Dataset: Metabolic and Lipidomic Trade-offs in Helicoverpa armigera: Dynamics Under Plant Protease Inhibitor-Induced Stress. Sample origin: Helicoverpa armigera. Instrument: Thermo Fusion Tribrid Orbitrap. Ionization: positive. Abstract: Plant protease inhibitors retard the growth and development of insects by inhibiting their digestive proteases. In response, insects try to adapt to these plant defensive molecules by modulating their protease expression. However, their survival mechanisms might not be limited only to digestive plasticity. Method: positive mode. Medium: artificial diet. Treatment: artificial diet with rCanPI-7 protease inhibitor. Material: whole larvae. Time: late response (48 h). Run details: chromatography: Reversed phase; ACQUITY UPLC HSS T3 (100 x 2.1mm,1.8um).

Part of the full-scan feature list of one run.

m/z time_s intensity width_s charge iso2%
608.4889 412 5.6e5 26 1 -
450.3790 412 5.0e5 15 1 -
573.4518 412 2.9e5 44 1 -
284.2947 412 2.7e5 17 1 -
523.3220 412 2.7e5 11 1 -
591.4624 412 2.5e5 24 1 -
433.3524 412 2.3e5 15 1 -
613.4830 412 2.3e5 15 - -
635.4265 412 1.9e5 24 - -
341.3050 412 1.5e5 16 1 -
616.4637 412 1.5e5 24 - -
967.4695 412 1.5e5 31 1 -
682.5262 412 1.4e5 17 1 -
794.4953 412 1.3e5 13 1 -
689.4973 412 1.3e5 29 - -
630.4580 412 1.2e5 11 - -
745.5364 412 1.0e5 11 1 -
523.3598 412 1.0e5 18 - -
578.4185 412 9.7e4 15 1 -
635.4132 412 9.2e4 13 - -
640.5160 412 8.4e4 18 - -
645.4716 412 7.6e4 33 - -
678.4711 412 7.2e4 15 1 -
706.5462 412 7.1e4 17 - -
615.4877 412 6.8e4 191 - -
654.4948 412 6.7e4 37 - -
628.5152 412 6.6e4 37 1 -
537.2988 412 6.2e4 24 - -
632.4586 412 5.9e4 24 - -
826.5214 412 5.5e4 11 - -
743.5204 412 5.3e4 9 - -
698.5209 412 4.6e4 24 - -
923.5054 414 8.7e5 39 1 -
725.5080 414 8.5e5 15 1 12
685.5157 414 4.1e5 24 1 -
940.5320 414 3.7e5 40 1 -
747.4898 414 3.2e5 13 1 -
772.5136 414 2.9e5 15 1 -
945.4874 414 2.3e5 26 1 -
770.4975 414 2.1e5 39 1 -
522.3556 414 1.4e5 42 - -
542.3221 414 1.1e5 29 - -
637.4427 414 1.1e5 18 1 -
687.5324 414 9.1e4 11 1 -
428.3848 414 8.4e4 62 1 -
989.4515 414 8.4e4 26 1 -
373.2325 414 8.3e4 15 - -
626.5007 414 8.3e4 29 - -
549.3765 414 8.0e4 17 - -
792.4795 414 7.5e4 29 1 -
816.4787 414 6.8e4 22 - -
611.4676 414 6.7e4 24 1 -
779.5279 414 5.6e4 13 - -
544.4211 414 5.6e4 17 - -
396.3472 414 4.9e4 13 - -
482.4204 414 4.4e4 17 - -
545.3420 414 4.3e4 20 - -
571.3588 414 4.3e4 11 - -
478.3869 414 4.2e4 11 - -
557.4568 416 2.1e5 24 1 -
680.5098 416 7.9e4 18 - -
669.4707 416 7.8e4 22 1 -
560.4310 416 6.4e4 11 - -
384.3472 418 7.1e5 62 - -
500.4675 418 6.8e5 15 1 6
629.4780 418 1.7e5 24 1 -
631.4551 418 1.1e5 28 - -
603.3509 418 1.0e5 15 - -
671.3384 418 8.7e4 7 - -
690.5005 418 8.2e4 28 - -
312.3260 418 6.7e4 20 - -
339.1543 418 6.0e4 24 - -
662.4996 418 6.0e4 24 1 -
681.5136 418 5.9e4 20 - -
1057.4393 418 4.7e4 28 - -
815.4794 418 4.4e4 7 - -
456.4568 418 4.2e4 9 - -
641.5187 418 4.2e4 18 - -
426.4670 420 2.1e5 13 1 -
786.5291 420 1.4e5 29 1 -
643.4551 420 5.9e4 55 1 -
636.5201 420 4.8e4 31 - -
627.4609 420 4.3e4 29 - -
356.3159 421 1.6e5 15 - -
510.3559 421 5.9e4 17 - -
808.5111 421 5.3e4 22 - -
530.4203 421 4.6e4 7 - -
899.5300 421 4.5e4 7 - -
552.4027 423 5.6e5 37 1 -
407.3325 423 2.1e5 94 - -
457.2875 423 1.7e5 17 1 -
894.5741 423 7.2e4 11 1 -
333.1672 423 4.9e4 52 - -
362.9263 425 9.0e4 105 - -
379.2480 425 7.4e4 37 - -
340.3485 425 4.2e4 53 - -
703.4767 425 4.1e4 35 - -
878.5789 427 2.4e5 11 1 -
651.4951 427 1.6e5 13 1 -
883.5344 427 1.1e5 11 1 -
673.4777 427 9.2e4 13 1 -
768.5185 427 7.1e4 33 - -
759.5029 427 5.9e4 35 - -
488.8726 427 5.3e4 114 - -
306.8521 427 4.4e4 72 - -
856.5668 427 4.4e4 13 - -
427.3896 427 4.1e4 11 - -
365.3415 429 9.6e5 13 1 -
406.3293 429 9.0e5 75 - -
405.3341 429 5.6e5 13 1 -
461.3741 429 2.9e5 7 - -
574.3847 429 2.7e5 26 1 -
329.3203 429 2.7e5 17 1 -
577.4834 429 2.5e5 24 1 -
385.3506 429 2.0e5 61 - -
544.3637 429 1.5e5 15 1 -
347.3309 429 1.3e5 13 1 -
597.4497 429 1.1e5 22 - -
425.3783 429 1.0e5 18 - -
962.6338 429 1.0e5 18 1 -
554.5146 429 9.9e4 24 1 -
529.3434 429 9.1e4 31 - -
544.3380 429 8.7e4 24 - -
365.1055 429 8.0e4 35 - -
408.3699 429 7.2e4 22 - -
804.5528 429 6.7e4 15 - -
788.6184 429 6.7e4 53 - -
725.5686 429 6.3e4 7 - -
796.5112 429 6.0e4 50 - -
596.4373 429 5.5e4 13 - -
327.2531 429 5.1e4 84 - -
619.4317 429 5.0e4 20 - -
600.4007 429 5.0e4 20 - -
627.5034 429 4.8e4 39 - -
309.2424 429 4.5e4 24 - -
507.3062 431 4.8e5 9 1 -
299.2734 431 3.8e5 13 1 -
257.2264 431 3.6e5 13 1 -
629.4395 431 3.3e5 17 1 -
283.2420 431 3.0e5 13 1 -
434.3809 431 2.2e5 9 - -
301.2526 431 1.6e5 13 1 -
407.3673 431 1.3e5 20 - -
357.3295 431 1.3e5 9 - -
651.4217 431 1.2e5 11 1 -
327.3048 431 9.7e4 13 - -
719.5194 431 9.6e4 9 - -
243.2108 431 9.3e4 17 - -
595.4338 431 8.1e4 39 - -
906.5456 431 7.9e4 11 1 -
273.2213 431 7.5e4 13 - -
287.2370 431 7.3e4 13 - -
231.2108 431 6.9e4 13 - -
639.4586 431 6.9e4 11 - -
877.8061 431 6.0e4 41 - -
465.3703 431 5.9e4 22 - -
270.2298 431 5.5e4 7 - -
517.4731 431 5.5e4 26 - -
808.5849 431 4.9e4 22 - -
875.7901 431 4.2e4 50 - -
818.5322 432 4.9e5 13 1 14
271.2421 432 4.2e5 13 1 -
617.4762 432 2.6e5 15 1 -
275.2370 432 2.4e5 15 1 -
310.3105 432 2.2e5 15 - -
971.5867 432 1.6e5 7 1 -
269.2265 432 1.6e5 13 - -
701.5094 432 1.5e5 9 - -
313.2889 432 1.5e5 13 - -
456.4265 432 1.3e5 13 - -
448.3785 432 1.2e5 13 1 -
259.2421 432 1.2e5 13 - -
633.4711 432 1.1e5 29 1 -
255.2108 432 1.1e5 11 - -
261.2214 432 1.1e5 15 - -
229.1952 432 1.0e5 13 - -
289.2527 432 9.7e4 13 - -
297.2578 432 9.2e4 11 - -
245.2264 432 6.5e4 9 - -
352.8975 432 5.7e4 86 - -
356.3525 432 5.2e4 24 - -
612.5213 432 4.7e4 24 - -
525.2989 434 3.2e5 11 1 -
966.6310 434 2.4e5 11 1 19
558.4373 434 2.2e5 13 1 78
699.4926 434 1.3e5 11 1 -
593.2866 434 1.3e5 13 - -
693.5056 434 9.9e4 13 1 -
680.5299 434 9.0e4 15 - -
582.4731 434 7.5e4 11 - -
659.4826 434 5.9e4 11 2 -
652.5153 434 5.0e4 46 - -
778.5392 434 4.9e4 28 - -
399.3259 434 4.3e4 9 - -
478.4234 436 6.6e5 15 1 -
638.4996 436 3.4e5 42 1 -
677.5104 436 3.3e5 13 1 -
434.3843 436 2.0e5 11 - -
456.4604 436 1.4e5 15 - -
816.5181 436 9.5e4 33 1 -
661.2741 436 7.9e4 11 - -
637.9706 436 6.1e4 7 - -
736.4922 436 5.2e4 20 - -
800.5447 436 4.2e4 24 - -
624.4839 438 4.9e5 28 1 -
791.5637 438 4.9e5 33 1 -
449.2852 438 4.6e5 22 1 -
723.5527 438 2.5e5 13 1 -
748.5133 438 1.6e5 28 1 -
754.5473 438 1.1e5 17 1 -
684.5420 438 8.5e4 46 - -
754.5032 438 7.9e4 22 - -
615.9574 438 6.0e4 13 - -
511.3603 438 4.8e4 24 - -
700.5367 438 4.7e4 20 - -
794.5338 440 8.8e5 18 1 -
341.3050 440 2.9e5 17 1 -
511.2557 440 1.3e5 17 - -
593.4784 440 1.3e5 35 1 -
752.4869 440 1.2e5 15 1 -
311.1853 440 1.1e5 61 - -
876.8030 440 8.7e4 30 - -
874.7869 440 7.7e4 30 - -
579.2434 440 7.2e4 15 - -
707.5584 440 6.6e4 17 1 -
883.6075 440 6.2e4 9 - -
850.5823 440 4.9e4 44 - -
739.6065 442 9.6e5 13 1 13
359.3155 442 3.6e5 15 1 -
756.5633 442 2.0e5 15 1 -
397.2716 442 1.5e5 15 1 -
437.3415 442 1.3e5 13 1 -
648.3899 442 1.2e5 13 1 -
443.2683 442 1.2e5 17 1 -
456.4633 442 8.3e4 24 - -
787.6056 442 8.2e4 53 - -
759.5739 442 7.5e4 53 - -
376.3422 442 7.3e4 13 - -
801.5770 442 6.9e4 9 - -
653.5100 442 6.4e4 11 1 -
842.5925 442 6.2e4 26 1 -
742.6372 442 6.2e4 7 - -
761.5187 444 1.3e5 17 1 -
764.5081 444 1.0e5 15 1 -
697.5367 444 8.6e4 30 - -
858.5865 444 6.0e4 31 1 -
899.5057 444 5.6e4 18 - -
339.3257 444 5.3e4 18 - -
537.2986 444 5.2e4 13 - -
790.5602 445 9.6e5 33 - -
806.5548 445 8.9e5 17 1 13
774.5292 445 3.2e5 39 1 -
780.5544 445 3.1e5 17 1 -
828.5375 445 1.6e5 35 1 -
555.4412 445 6.7e4 44 - -
502.4105 445 6.5e4 20 - -
507.3662 445 5.4e4 26 - -
298.3104 445 4.2e4 37 - -
593.4424 447 7.6e4 13 2 -
948.6205 447 7.4e4 9 1 -
358.3086 447 7.2e4 11 - -
744.5185 447 6.6e4 22 - -
576.3276 447 6.5e4 11 - -
702.5148 447 6.4e4 35 - -
615.4997 447 6.1e4 17 1 -
684.5057 447 4.1e4 15 - -
336.3261 449 2.3e5 22 1 -
790.5259 449 1.6e5 24 1 -
482.4570 449 1.2e5 35 1 -
571.4289 449 6.2e4 13 2 -
557.5620 449 5.0e4 11 - -
854.5526 451 4.9e5 18 1 12
725.5083 451 4.7e5 15 1 -
670.5260 451 3.4e5 24 1 -
747.4890 451 9.2e4 11 1 -
414.3578 451 8.4e4 15 - -
549.4163 451 7.2e4 13 2 -
423.2854 451 7.1e4 22 - -
688.4850 451 4.2e4 24 - -
691.4765 453 6.9e4 18 1 -
673.5030 453 6.4e4 22 - -
631.4942 453 5.4e4 29 - -
590.4775 453 4.3e4 31 - -
906.5454 453 4.3e4 17 - -
563.4286 453 4.2e4 15 - -
628.1953 453 4.1e4 15 - -
590.5147 455 3.9e5 15 1 -
810.5268 455 1.2e5 15 1 -
533.3816 455 7.4e4 15 - -
527.4031 455 6.5e4 11 2 -
528.4263 455 6.5e4 17 - -
395.3884 455 6.4e4 18 - -
423.3577 455 6.0e4 11 - -
675.5180 455 5.0e4 13 - -
634.8765 455 4.5e4 15 - -
788.5445 456 5.7e5 18 1 -
615.4601 456 4.9e5 17 1 -
820.5481 456 1.9e5 22 1 -
675.4809 456 1.6e5 22 1 -
745.5365 456 1.4e5 13 1 -
773.5527 456 1.3e5 13 - -
699.5527 456 8.2e4 17 1 -
559.4727 456 8.1e4 15 - -
793.5801 456 7.9e4 15 - -
589.4457 456 5.5e4 53 - -
605.4781 456 5.4e4 44 - -
445.3403 456 5.4e4 11 - -
429.4053 456 4.9e4 13 - -
638.5353 456 4.7e4 11 - -
818.5916 458 9.6e5 33 1 14
969.4850 458 3.5e5 9 1 -
840.5726 458 2.6e5 11 1 -
955.5916 458 2.4e5 7 1 -
950.6361 458 2.1e5 11 1 -
770.5341 458 1.9e5 13 1 -
1059.4545 458 9.0e4 9 - -
470.4207 458 5.4e4 39 - -
1127.4424 458 5.1e4 6 - -
665.4971 458 4.9e4 9 - -
947.5029 460 5.6e5 61 1 17
668.5103 460 1.4e5 17 1 -
436.3422 460 8.9e4 13 - -
717.5551 460 5.0e4 17 - -
747.5495 460 4.5e4 11 - -
508.4727 460 4.3e4 15 - -
413.2663 462 9.8e5 20 1 5
725.5684 462 3.0e5 13 1 10
440.4463 462 2.4e5 15 1 -
673.4658 462 9.2e4 15 1 -
429.2403 462 9.1e4 22 1 -
490.4256 462 6.7e4 127 - -
635.5002 462 6.3e4 15 - -
691.5128 462 4.5e4 55 - -
522.4368 462 4.3e4 9 - -
551.4674 462 4.3e4 17 - -
494.3608 464 5.3e5 15 1 -
607.3021 464 3.8e5 27 1 -
756.5629 464 3.8e5 15 1 -
907.5107 464 2.9e5 27 1 16
661.5159 464 2.5e5 24 - -
279.1591 464 1.7e5 20 1 -
337.2737 464 1.3e5 20 - -
743.2772 464 1.1e5 33 1 -
597.2732 464 8.8e4 33 - -
551.3018 464 6.4e4 16 - -
811.2648 464 5.9e4 39 - -
573.2838 464 5.6e4 15 - -
539.3145 466 9.0e5 24 1 6
397.3830 466 2.2e5 11 1 -
675.2896 466 2.1e5 31 1 -
563.3729 466 1.3e5 11 1 -
776.5450 466 1.1e5 20 1 -
746.4977 466 8.4e4 31 - -
905.4950 466 7.5e4 20 1 -
1055.6401 466 6.3e4 15 1 -
580.3411 466 5.0e4 24 - -
964.6496 466 4.9e4 28 1 -
727.5239 467 4.9e5 26 1 10
772.5134 467 3.6e5 16 1 -
295.2631 467 2.9e5 15 1 -
263.2369 467 2.4e5 16 1 -
312.2897 467 1.7e5 15 1 -
530.3514 467 1.0e5 11 1 -
665.2608 467 6.0e4 33 - -
449.3630 467 5.3e4 16 - -
836.5420 469 3.8e5 33 1 -
496.3764 469 2.8e5 13 1 -
662.5193 469 1.1e5 22 1 -
437.4467 469 1.1e5 18 - -
512.3953 469 5.0e4 15 - -
370.3317 469 4.5e4 20 - -
540.4265 469 4.1e4 11 - -
448.3787 471 6.5e5 13 1 -
616.5305 471 1.8e5 16 1 -
453.3342 471 1.4e5 18 1 -
371.3156 473 8.6e5 15 1 2
393.2975 473 3.3e5 22 1 -
259.1904 473 6.9e4 16 - -
780.5545 475 4.1e5 22 1 -
792.5762 475 3.9e5 16 1 15
738.5075 475 3.9e5 20 1 12
470.4570 475 3.1e5 26 1 -
828.4817 475 1.9e5 16 1 -
756.5198 475 1.3e5 26 - -
681.5429 475 9.3e4 13 1 -
966.6313 475 8.9e4 16 1 -
750.5287 475 6.5e4 11 - -
326.3418 475 5.3e4 18 - -
971.5891 475 4.3e4 24 - -
950.6360 477 6.4e5 13 1 20
754.5025 477 4.3e5 27 1 -
818.5315 477 3.3e5 24 1 -
567.3806 477 1.4e5 15 1 -
354.3367 477 5.0e4 13 - -
820.5474 478 4.2e5 24 1 14
955.5915 478 3.5e5 15 1 26
971.5632 478 8.7e4 13 1 -
545.3986 478 6.4e4 13 1 -
659.5002 478 5.8e4 22 - -
888.5348 478 4.2e4 24 - -
